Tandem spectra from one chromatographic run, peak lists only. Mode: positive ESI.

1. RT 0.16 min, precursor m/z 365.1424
243.098(1000);249.878(460);267.056(520);287.931(340);307.146(640);307.923(660);314.112(440);319.902(340);
346.887(420);356.917(320)

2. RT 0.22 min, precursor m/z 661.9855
112.890(83);122.922(98);150.924(49);203.053(79);206.884(98);236.906(54);258.904(118);267.061(64);
274.869(95);287.935(52);304.893(77);320.865(67);322.868(67);364.126(56);368.863(49);371.038(54);
396.873(62);438.071(54);519.115(59);571.878(62);588.790(72);659.984(1000)

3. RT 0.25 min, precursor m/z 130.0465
84.039(293);84.074(355);85.040(51);85.074(75);106.052(72);110.012(64);113.079(64);113.966(46);
126.017(67);130.045(1000)

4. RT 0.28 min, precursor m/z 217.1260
102.049(89);103.043(89);105.028(120);115.082(172);120.964(55);139.072(96);144.978(103);146.027(72);
157.100(58);161.025(93);172.949(144);175.103(86);188.915(76);192.977(206);193.988(72);198.108(76);
199.106(100);200.103(134);217.128(1000)

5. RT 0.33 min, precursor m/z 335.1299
106.032(458);127.013(396);133.047(437);136.066(1000);145.114(833);154.105(479);159.074(458);171.116(521);
199.029(500);201.078(417);202.037(583);210.117(417);254.056(750);260.182(479);265.095(541);289.132(541);
301.187(604);305.068(521);315.157(625);326.887(437);333.129(437);333.158(458)

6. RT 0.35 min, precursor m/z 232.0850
114.071(214);118.924(204);128.104(265);133.044(204);153.099(194);172.093(1000);173.009(214);173.095(173);
175.120(561);179.005(265);187.140(194);213.068(418);213.117(408);214.117(214);216.117(204);230.072(204)

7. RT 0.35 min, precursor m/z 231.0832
86.092(81);102.049(81);127.086(101);128.104(95);129.047(63);142.037(72);156.114(55);170.151(58);
172.096(115);173.099(58);175.119(127);182.059(86);184.129(61);185.130(61);186.083(61);196.959(84);
199.102(46);210.942(78);212.102(58);214.111(112);214.947(55);231.082(1000)

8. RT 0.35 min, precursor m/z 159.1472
86.093(244);106.987(50);125.000(69);128.948(74);134.981(42);142.118(167);153.966(61);159.146(1000)

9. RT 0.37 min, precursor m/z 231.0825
114.091(71);119.034(62);131.968(64);158.082(64);167.026(52);169.112(39);172.092(83);173.090(48);
185.042(37);189.129(71);196.114(37);197.006(42);208.950(48);209.012(58);212.120(39);213.133(64);
214.124(98);231.083(1000)

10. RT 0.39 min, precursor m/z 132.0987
84.964(74);86.067(94);86.092(1000);87.095(51);118.036(51);122.017(68);132.098(651)

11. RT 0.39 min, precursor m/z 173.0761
122.014(62);129.954(73);143.994(67);144.954(67);146.970(76);150.015(62);155.065(65);173.075(1000)

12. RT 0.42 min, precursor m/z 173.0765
101.016(62);104.004(68);126.049(89);127.015(99);131.999(80);136.920(62);138.021(99);143.997(68);
144.098(59);146.959(65);150.010(204);154.940(86);155.046(49);166.996(120);173.077(1000)

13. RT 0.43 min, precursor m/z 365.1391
99.114(45);120.082(61);133.105(51);136.063(39);153.015(49);162.071(61);175.100(74);243.111(90);
253.050(51);260.107(55);282.908(53);310.872(39);349.294(43);365.136(1000)

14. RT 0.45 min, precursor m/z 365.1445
97.024(639);105.030(611);192.890(750);211.060(556);254.889(556);258.099(639);277.009(444);285.075(694);
307.055(583);310.384(472);334.971(444);335.044(722);342.938(1000);345.846(500);355.000(528)

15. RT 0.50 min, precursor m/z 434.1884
151.032(43);169.097(50);198.052(64);198.156(48);201.084(84);256.888(60);260.131(39);267.110(44);
272.113(39);323.158(55);335.085(48);337.120(39);351.013(41);357.061(46);365.092(44);365.179(41);
366.699(55);384.408(46);395.099(60);416.179(68);417.936(48);434.189(1000)

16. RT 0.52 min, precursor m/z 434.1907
155.031(48);201.058(44);223.089(48);235.032(51);272.135(37);273.148(39);285.064(53);294.868(41);
310.229(35);312.011(44);323.158(96);335.164(35);354.195(39);359.863(66);371.119(37);391.149(55);
406.487(44);408.928(37);413.200(41);417.086(46);432.166(43);434.190(1000)

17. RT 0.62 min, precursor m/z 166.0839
83.020(68);84.955(112);106.028(44);120.076(1000);125.985(115);126.083(77);131.045(49);132.971(49);
149.063(65);162.011(51);163.023(79);166.084(554)

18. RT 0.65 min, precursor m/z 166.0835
84.955(210);103.052(59);105.028(115);106.033(48);118.925(53);120.077(1000);120.976(45);125.984(67);
127.028(84);131.046(81);143.993(70);144.997(81);149.058(249);156.952(48);162.000(50);166.081(636)

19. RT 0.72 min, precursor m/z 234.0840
105.030(513);116.066(923);193.928(487);211.939(462);214.960(487);234.083(1000)

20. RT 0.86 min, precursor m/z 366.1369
257.949(543);268.994(743);276.050(657);278.900(629);288.925(657);303.090(629);305.141(657);318.959(1000);
323.031(600);338.376(714);341.134(514);361.221(457)

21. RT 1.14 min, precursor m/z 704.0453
268.982(29);294.098(57);365.143(46);366.151(44);394.921(31);406.827(37);469.068(42);479.153(33);
515.884(40);546.514(66);552.779(44);582.031(35);603.017(50);622.018(33);643.940(123);644.006(1000);
645.005(178);662.022(29);692.782(40)

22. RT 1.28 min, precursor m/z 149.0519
84.038(724);103.993(897);122.017(621);125.991(724);131.086(1000);131.978(552)

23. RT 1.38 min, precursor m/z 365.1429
120.072(703);164.952(1000);191.982(676);244.889(730);278.957(811);299.120(568);300.819(757);305.090(784);
321.130(433);333.888(514);359.261(622);363.175(622)

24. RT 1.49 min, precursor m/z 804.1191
183.097(1000);184.102(105);185.071(37);424.781(33);437.011(33);447.002(50);461.033(32);491.031(28);
547.683(29);609.318(26);619.720(41);622.054(25);625.211(30);631.860(33);644.017(231);651.936(29);
662.658(29);665.704(41);679.271(50);691.566(34);761.059(37);766.062(26)

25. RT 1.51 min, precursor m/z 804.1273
183.096(1000);183.173(55);184.101(304);185.077(68);185.101(68);185.207(58);233.081(60);253.158(55);
370.881(44);462.468(63);464.038(71);522.751(42);548.328(60);619.724(44);622.057(79);629.861(68);
643.924(50);644.005(178);676.775(55);724.800(58);759.647(52)

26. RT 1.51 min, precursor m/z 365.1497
134.940(567);199.981(729);239.095(648);306.837(540);308.917(621);313.037(460);313.311(1000);321.867(433);
323.842(702);334.826(540);347.423(567);357.133(784)

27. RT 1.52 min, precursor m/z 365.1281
191.056(555);224.877(666);243.096(1000);245.069(467);263.009(378);266.883(467);267.989(533);308.034(489);
315.885(378);319.360(711);325.853(622);339.223(400)

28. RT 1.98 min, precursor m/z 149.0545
96.079(70);98.988(51);105.030(120);149.056(1000)

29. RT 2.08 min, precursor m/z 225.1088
139.032(79);157.085(63);160.087(86);178.988(86);184.993(60);207.099(83);209.149(96);225.111(1000)

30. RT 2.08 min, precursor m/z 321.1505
145.047(69);156.074(69);158.995(59);175.106(86);205.004(83);234.010(69);252.130(86);259.019(66);
267.052(55);279.249(69);284.162(93);285.119(76);295.025(69);299.044(80);303.146(529);304.148(100);
309.177(69);319.132(163);319.206(59);321.153(1000)

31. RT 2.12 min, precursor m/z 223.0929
102.047(42);154.902(52);182.017(54);182.869(49);183.068(52);184.074(73);184.962(44);194.115(37);
195.026(54);195.094(42);198.968(63);223.092(1000)

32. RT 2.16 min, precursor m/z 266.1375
101.063(37);108.034(50);109.061(66);129.064(169);130.047(516);136.070(125);147.073(88);149.094(63);
151.024(47);152.084(39);161.095(72);173.066(44);180.100(294);189.084(56);201.125(73);220.091(44);
220.117(73);221.032(50);229.127(37);248.095(59);249.065(39);266.139(1000)

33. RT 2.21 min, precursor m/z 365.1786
189.042(95);211.143(156);235.077(152);239.055(109);263.112(104);279.821(166);312.116(100);314.680(100);
317.927(137);320.677(100);334.111(133);343.884(95);347.161(81);356.150(109);358.890(76);363.163(109);
365.174(1000)

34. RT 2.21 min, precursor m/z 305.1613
105.028(54);136.071(75);137.059(60);147.042(84);162.990(84);232.098(81);239.051(84);254.126(78);
258.141(51);282.926(117);300.942(72);303.150(60);305.158(1000)

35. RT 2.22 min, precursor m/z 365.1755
84.075(73);146.062(88);163.074(80);185.075(76);191.064(80);242.056(80);249.068(73);259.061(69);
265.142(84);270.154(111);284.964(95);300.183(99);327.054(111);328.034(107);330.039(80);335.184(160);
340.014(141);347.166(347);349.147(80);363.165(103);363.203(99);365.178(1000)

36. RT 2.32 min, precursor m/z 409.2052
133.061(74);137.057(85);164.057(57);183.111(59);199.110(76);203.062(45);203.098(105);226.071(65);
231.032(74);274.913(71);297.112(68);303.106(62);313.166(54);319.124(142);329.120(102);335.671(130);
378.195(62);391.202(210);394.262(68);407.161(130);407.245(74);409.200(1000)

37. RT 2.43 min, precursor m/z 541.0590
109.043(54);156.006(272);261.035(52);265.122(61);267.156(70);269.139(61);269.170(50);271.030(1000);
271.108(61);272.033(102);272.116(57);283.145(57);284.158(59);311.073(52);337.105(85);358.671(85);
434.976(59);436.994(59);444.941(57);502.679(63);523.161(59);529.542(63)

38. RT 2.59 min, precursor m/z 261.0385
147.041(74);171.039(80);172.042(80);177.957(71);181.098(80);187.040(74);189.060(55);199.035(742);
200.048(114);204.029(98);218.116(58);227.982(107);239.108(71);241.103(64);243.032(156);244.030(190);
244.106(68);245.130(55);245.992(68);261.039(1000)

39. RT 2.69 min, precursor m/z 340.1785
105.030(60);133.085(70);134.089(79);137.057(70);154.947(66);163.071(260);166.096(111);178.078(82);
195.133(76);202.108(66);247.029(101);265.152(63);287.096(111);289.017(79);301.066(73);301.153(89);
315.050(82);337.694(111);338.109(744);338.165(111);338.216(130);340.178(1000)

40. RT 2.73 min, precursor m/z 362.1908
89.057(60);124.060(60);131.079(51);149.019(38);153.997(38);163.075(36);169.001(42);185.085(53);
238.096(64);266.089(38);267.081(36);270.937(36);299.981(42);300.084(51);303.150(45);315.170(38);
319.102(47);320.980(44);333.091(40);351.209(53);360.179(78);362.194(1000)

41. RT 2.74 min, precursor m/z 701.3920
191.067(40);235.013(42);337.107(39);366.728(57);375.234(39);386.691(52);405.929(40);439.773(57);
450.838(40);466.050(48);485.664(49);559.883(45);566.152(42);641.003(52);641.506(51);644.008(362);
645.006(42);661.950(40);685.955(42);697.985(54);698.995(40);701.398(1000)

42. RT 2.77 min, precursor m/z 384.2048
107.064(53);117.043(46);124.078(135);126.087(50);144.071(71);209.101(37);223.135(53);265.160(64);
267.012(41);310.148(39);311.011(59);313.918(46);332.660(80);337.038(39);342.040(53);351.706(41);
367.079(43);375.965(39);381.194(43);381.698(87);382.213(48);384.203(1000)

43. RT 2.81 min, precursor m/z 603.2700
211.065(49);227.058(124);245.074(162);263.078(144);264.087(69);337.108(69);343.151(49);375.203(49);
415.166(1000);416.163(279);417.167(93);436.654(66);455.710(59);474.509(44);539.552(46);547.195(76);
563.540(61);567.301(51);569.207(46);589.212(81);600.065(46);601.268(51)

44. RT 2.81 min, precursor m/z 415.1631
89.056(85);164.091(71);186.088(85);207.052(76);211.107(74);227.058(240);237.157(71);245.073(659);
263.076(645);264.075(109);265.083(79);267.043(76);281.091(76);293.161(87);333.123(82);334.767(90);
344.058(76);349.172(79);368.002(79);391.073(128);413.220(148);415.165(1000)

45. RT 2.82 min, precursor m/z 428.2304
133.086(38);166.094(78);188.093(101);210.114(60);225.122(43);232.070(48);252.171(41);303.084(49);
311.083(45);344.011(37);351.089(49);352.107(51);365.136(37);365.660(38);370.716(43);371.099(37);
377.212(41);385.248(45);387.182(45);393.265(43);426.215(91);428.232(1000)

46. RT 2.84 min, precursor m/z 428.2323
89.059(53);102.063(67);124.077(71);133.084(55);143.096(55);177.104(55);186.154(61);221.138(55);
225.130(61);234.105(57);265.980(50);293.164(50);295.162(53);301.128(63);350.388(55);360.981(74);
369.060(69);369.099(61);425.720(88);426.178(67);426.713(57);428.228(1000)

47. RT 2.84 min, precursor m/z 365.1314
173.107(40);243.107(37);247.137(52);249.162(56);249.780(33);250.071(46);262.064(42);263.152(33);
269.048(63);285.280(42);286.885(40);287.963(48);303.087(38);310.040(42);321.096(35);327.206(33);
330.010(56);338.098(44);341.084(58);363.177(40);363.210(63);365.135(1000)

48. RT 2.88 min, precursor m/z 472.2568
89.056(60);114.098(56);133.079(58);133.096(69);167.081(49);188.101(58);197.073(52);210.114(125);
223.062(69);232.128(49);297.143(49);301.080(56);301.171(80);303.144(71);303.178(71);306.198(65);
309.986(49);367.665(62);425.220(56);434.161(67);469.250(118);472.256(1000)

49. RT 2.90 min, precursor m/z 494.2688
89.054(46);166.088(46);241.133(50);247.071(59);254.136(55);313.082(55);316.959(41);318.126(50);
356.883(41);374.139(57);386.867(42);395.302(42);409.118(86);412.327(54);422.095(62);462.198(50);
465.004(57);471.079(44);491.271(77);491.307(42);491.776(122);494.273(1000)

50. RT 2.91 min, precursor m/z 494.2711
144.075(162);151.036(148);185.080(106);186.050(84);210.117(73);286.133(90);319.144(90);337.119(76);
338.704(87);358.192(78);399.068(84);418.813(98);428.096(67);441.664(84);446.502(70);449.077(73);
483.279(132);491.263(289);491.688(70);491.757(151);492.217(70);494.270(1000)

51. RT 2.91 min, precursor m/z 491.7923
123.041(300);133.087(1000);146.093(429);232.134(614);247.151(357);273.128(328);276.157(429);288.162(357);
295.130(429);307.113(314);328.263(328);342.023(414);344.068(357);386.168(300);406.228(429);415.452(314);
423.916(371);434.062(429);437.723(429);459.529(314);476.014(357);484.284(400)

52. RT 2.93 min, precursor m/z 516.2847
87.040(62);91.056(56);133.084(107);146.071(62);153.127(73);171.093(60);211.154(77);233.076(269);
277.007(60);283.063(62);307.152(162);367.086(58);371.179(60);378.996(73);395.214(62);400.184(60);
413.112(73);452.114(62);487.097(62);505.786(111);514.278(77);516.284(1000)

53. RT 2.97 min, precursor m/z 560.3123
120.077(49);133.084(55);166.088(55);197.078(47);208.138(55);233.079(47);239.059(55);303.125(49);
331.178(55);372.034(60);381.104(47);410.986(51);451.973(57);452.960(51);488.343(49);500.541(51);
530.922(81);540.778(66);553.264(53);557.306(81);558.278(59);560.309(1000)

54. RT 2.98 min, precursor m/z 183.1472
76.998(61);101.940(56);106.938(78);141.952(166);156.136(1000);156.161(107);159.963(136);161.083(86);
167.096(80);178.003(56);178.994(80);183.146(612)

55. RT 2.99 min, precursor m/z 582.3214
109.054(103);131.065(66);144.072(66);145.025(69);158.093(98);166.086(159);194.054(69);298.696(114);
333.011(80);337.106(82);337.128(77);375.185(72);376.971(66);384.120(77);414.143(85);422.159(82);
440.758(77);551.646(103);564.246(66);572.830(66);580.288(101);582.322(1000)

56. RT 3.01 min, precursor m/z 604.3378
81.028(76);132.070(78);133.102(65);166.093(81);175.098(76);180.113(72);255.055(92);290.143(70);
295.175(67);333.220(65);428.680(76);433.169(87);456.997(67);474.359(76);477.196(103);481.700(130);
506.991(83);534.060(67);559.043(70);597.886(85);601.828(74);604.334(1000)

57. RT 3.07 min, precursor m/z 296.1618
121.065(61);124.073(1000);125.077(460);126.090(182);136.068(87);137.076(102);179.094(77);186.136(72);
195.084(118);210.114(128);211.126(84);225.135(84);237.135(128);263.154(125);271.119(125);275.035(61);
279.120(66);280.233(74);283.147(84);285.163(153);287.161(148);296.160(517)

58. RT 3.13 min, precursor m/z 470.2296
124.107(120);153.090(92);221.141(110);271.142(89);301.153(86);308.191(110);312.097(113);325.117(92);
331.957(92);336.121(89);345.144(1000);345.187(192);347.156(86);351.966(89);381.146(82);417.720(120);
421.690(120);435.482(82);456.184(82);467.261(140);468.360(86);470.227(339)

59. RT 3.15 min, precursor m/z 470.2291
110.067(44);210.108(61);217.907(57);229.097(53);240.909(51);255.172(59);265.141(45);275.126(66);
293.168(51);299.022(45);345.143(1000);346.139(184);347.160(108);369.153(45);372.216(49);389.003(55);
404.998(47);413.256(44);467.128(66);467.255(66);468.293(62);470.229(286)

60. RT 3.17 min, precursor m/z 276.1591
110.036(110);125.074(55);138.093(78);139.111(78);169.076(66);203.099(66);235.092(52);236.952(64);
257.822(46);257.960(72);258.071(84);276.159(1000)

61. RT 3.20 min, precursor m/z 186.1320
75.019(113);79.017(82);97.963(99);98.016(92);121.063(119);127.089(72);132.959(55);143.995(78);
162.992(89);163.115(1000);164.119(85);168.035(82);173.062(78);181.009(65);181.123(317);182.127(55);
184.028(96)

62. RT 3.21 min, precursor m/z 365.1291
150.087(634);161.093(537);164.077(561);169.042(488);178.055(610);230.079(634);235.003(659);243.097(659);
247.129(561);253.105(707);260.937(512);277.036(537);301.941(756);304.157(488);312.066(732);317.396(561);
320.010(683);326.897(805);333.114(610);342.957(903);345.706(1000);363.203(561)

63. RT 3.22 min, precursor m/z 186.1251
77.002(64);79.014(64);89.034(61);121.068(86);127.088(168);128.091(119);133.101(64);138.930(64);
144.998(86);145.111(133);146.098(77);146.966(69);154.951(80);163.087(102);163.114(1000);163.941(66);
164.112(80);175.999(72);181.122(315);182.012(72);182.128(177);183.118(58)

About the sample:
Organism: Homo sapiens
Instrument: maXis
Clinical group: healthy
Material: feces
Title: DrugMetabolism
